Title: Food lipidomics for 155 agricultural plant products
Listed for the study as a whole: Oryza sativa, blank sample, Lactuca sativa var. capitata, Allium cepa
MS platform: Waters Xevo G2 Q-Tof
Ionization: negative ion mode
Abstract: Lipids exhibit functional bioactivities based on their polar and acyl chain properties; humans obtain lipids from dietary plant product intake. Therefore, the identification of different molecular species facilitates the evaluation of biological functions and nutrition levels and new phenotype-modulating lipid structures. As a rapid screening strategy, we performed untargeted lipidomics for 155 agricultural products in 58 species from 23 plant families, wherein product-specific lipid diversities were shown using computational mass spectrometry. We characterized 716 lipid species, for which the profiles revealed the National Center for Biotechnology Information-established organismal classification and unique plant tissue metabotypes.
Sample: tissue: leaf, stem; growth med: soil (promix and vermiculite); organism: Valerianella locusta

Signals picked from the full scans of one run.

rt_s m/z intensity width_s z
284 972.520 1.8e2 7 -
285 1003.489 8.2e2 8 -
285 661.525 6.4e2 3 -
285 995.512 5.0e2 8 -
285 142.880 4.0e2 8 -
285 806.601 1.9e2 10 -
286 997.533 6.1e2 8 -
286 625.454 2.4e2 8 -
286 825.579 2.3e2 7 -
286 693.456 2.2e2 20 -
286 1585.212 7.4e2 3 -
286 994.697 5.5e2 8 -
286 842.576 4.7e2 11 -
287 908.568 5.2e2 12 -
287 1584.214 4.4e2 4 -
287 916.573 2.3e2 7 -
288 913.623 8.1e2 6 -
288 900.648 4.5e2 8 -
288 1030.690 4.2e2 6 -
289 824.570 4.7e2 5 -
289 845.595 4.6e2 11 -
289 902.659 4.2e2 5 -
289 903.651 3.4e2 6 -
289 743.553 2.2e2 7 -
290 870.629 5.6e2 9 -
290 187.944 2.9e2 6 -
290 874.609 2.7e2 8 -
291 669.452 7.6e2 3 -
291 1007.651 5.6e2 5 -
291 1019.677 3.2e2 7 -
291 1014.515 2.8e2 6 -
292 1000.534 4.0e2 4 -
292 1009.635 2.3e2 6 -
293 844.604 8.7e2 9 -
293 970.590 5.1e2 7 -
293 910.562 2.1e2 5 -
294 142.884 2.3e2 4 -
294 843.562 2.1e2 8 -
294 803.575 6.7e2 5 -
294 195.817 5.9e2 5 -
294 607.375 4.0e2 4 -
294 924.598 3.7e2 4 -
294 939.544 3.0e2 6 -
295 123.053 2.2e2 7 -
295 990.521 2.0e2 4 -
295 197.808 8.3e2 3 -
295 824.540 3.2e2 8 -
296 451.355 6.8e2 4 -
296 828.575 5.6e2 5 -
296 695.467 5.5e2 9 1
296 797.597 4.6e2 6 -
296 871.639 3.5e2 4 -
296 861.633 2.7e2 3 -
296 814.563 2.6e2 3 -
296 799.566 7.7e2 3 -
296 928.653 4.5e2 2 -
296 909.582 3.1e2 3 -
296 187.947 1.8e2 4 -
296 180.843 7.5e2 3 -
296 900.618 4.5e2 6 -
296 925.496 3.4e2 5 -
296 654.567 2.6e2 2 -
296 134.896 1.8e2 3 -
297 639.579 6.1e2 2 -
297 106.040 4.4e2 3 -
297 159.976 4.0e2 3 -
297 788.620 8.1e2 4 -
297 607.362 5.6e2 6 -
297 801.557 4.3e2 7 -
297 736.550 3.1e2 3 -
297 1050.500 2.4e2 5 -
298 450.344 4.3e2 1 -
298 956.617 3.0e2 3 -
298 895.607 2.2e2 4 -
298 1213.758 1.9e2 3 -
298 724.584 1.8e2 2 -
298 829.581 4.7e2 3 -
298 738.514 1.9e2 2 -
298 796.625 6.3e2 4 -
298 634.391 5.9e2 2 -
298 769.564 4.5e2 4 -
298 825.553 4.0e2 2 -
298 1000.517 3.0e2 6 -
298 197.806 8.6e2 3 -
298 854.604 8.0e2 4 -
298 796.647 2.3e2 3 -
299 846.588 7.3e2 3 -
299 195.815 6.2e2 2 -
299 983.544 3.6e2 3 -
299 696.302 3.0e2 2 -
299 697.477 2.0e2 3 -
299 508.454 7.7e2 2 -
299 144.882 4.4e2 35 -
299 975.721 3.3e2 3 -
299 1112.478 2.9e2 2 -
299 824.556 4.9e2 3 -
299 995.528 3.3e2 4 -
299 990.619 2.7e2 3 -
299 867.614 2.0e2 2 -
299 1012.554 5.5e2 2 -
299 597.458 4.2e2 3 -
299 1015.528 2.0e2 3 -
299 1459.009 2.0e2 1 -
300 834.615 6.3e2 2 -
300 1021.508 3.6e2 3 -
300 639.565 2.9e2 2 -
300 876.683 5.8e2 5 -
300 634.383 4.9e2 4 -
300 464.461 4.0e2 3 -
300 670.455 3.9e2 3 -
300 162.845 1.9e2 2 -
300 827.570 3.5e2 6 -
300 824.538 2.8e2 3 -
300 569.436 2.5e2 1 -
300 1067.548 2.4e2 2 -
300 322.717 5.0e2 3 -
300 669.449 4.1e2 2 -
300 837.611 2.6e2 2 -
300 136.053 2.0e2 5 -
300 694.311 1.9e2 4 -
301 694.298 8.3e2 2 -
301 671.466 7.5e2 5 -
301 1013.562 5.3e2 1 -
301 800.554 4.9e2 3 -
301 893.651 4.1e2 1 -
301 892.660 7.9e2 4 -
301 842.578 5.0e2 2 -
301 996.558 3.7e2 2 -
301 916.680 3.4e2 2 -
301 1019.545 2.8e2 2 -
301 814.558 1.8e2 5 -
301 843.590 6.0e2 4 -
301 1011.566 4.5e2 5 -
301 124.053 3.2e2 3 -
301 755.558 2.7e2 4 -
301 989.650 7.9e2 3 -
301 106.041 2.6e2 2 -
301 1067.487 2.4e2 3 -
301 187.943 2.0e2 1 -
302 507.442 8.2e2 3 -
302 981.515 7.0e2 2 -
302 831.597 3.6e2 3 -
302 1035.652 2.9e2 1 -
302 987.529 3.4e2 6 -
302 908.571 2.0e2 3 -
302 927.622 5.6e2 2 -
302 844.588 4.6e2 2 -
302 884.641 2.8e2 1 -
302 1085.519 2.6e2 2 -
302 1035.669 3.8e2 3 1
302 1060.661 3.3e2 1 -
302 1009.519 3.2e2 3 -
302 107.026 2.8e2 3 -
302 134.035 2.0e2 3 -
303 842.591 8.9e2 7 -
303 981.536 6.5e2 4 -
303 195.811 6.4e2 4 -
303 943.499 3.5e2 1 -
303 1584.223 2.9e2 3 -
303 1023.565 2.1e2 3 -
303 872.632 6.9e2 3 -
303 1033.663 6.8e2 3 -
303 913.696 3.8e2 2 -
303 991.539 3.6e2 2 -
303 1600.231 2.3e2 3 -
303 174.958 2.1e2 3 -
303 1028.520 2.1e2 4 -
303 672.463 1.9e2 4 -
303 752.346 4.1e2 2 -
303 150.069 4.0e2 4 -
303 849.587 3.7e2 3 -
303 1067.503 3.4e2 5 -
303 838.566 2.7e2 2 -
303 1008.540 2.7e2 2 -
303 962.496 2.2e2 4 -
303 987.501 4.2e2 2 -
303 1006.520 2.9e2 2 -
303 997.712 2.6e2 2 -
303 696.458 1.9e2 3 -
304 861.618 8.5e2 1 -
304 983.546 6.4e2 7 -
304 867.647 3.8e2 2 -
304 992.544 3.7e2 2 -
304 901.551 3.2e2 2 -
304 1032.686 2.5e2 4 -
304 983.523 5.9e2 3 -
304 1031.696 5.8e2 2 -
304 142.884 5.0e2 3 -
304 669.454 3.4e2 5 -
304 873.630 3.4e2 4 -
304 843.597 3.0e2 5 -
304 1023.472 2.8e2 2 -
304 981.518 6.6e2 2 -
304 1012.532 3.9e2 4 -
304 320.718 2.4e2 8 -
304 627.483 2.4e2 6 -
304 848.590 6.1e2 4 -
304 1011.559 5.9e2 3 -
304 868.535 2.1e2 3 -
305 952.520 5.2e2 5 -
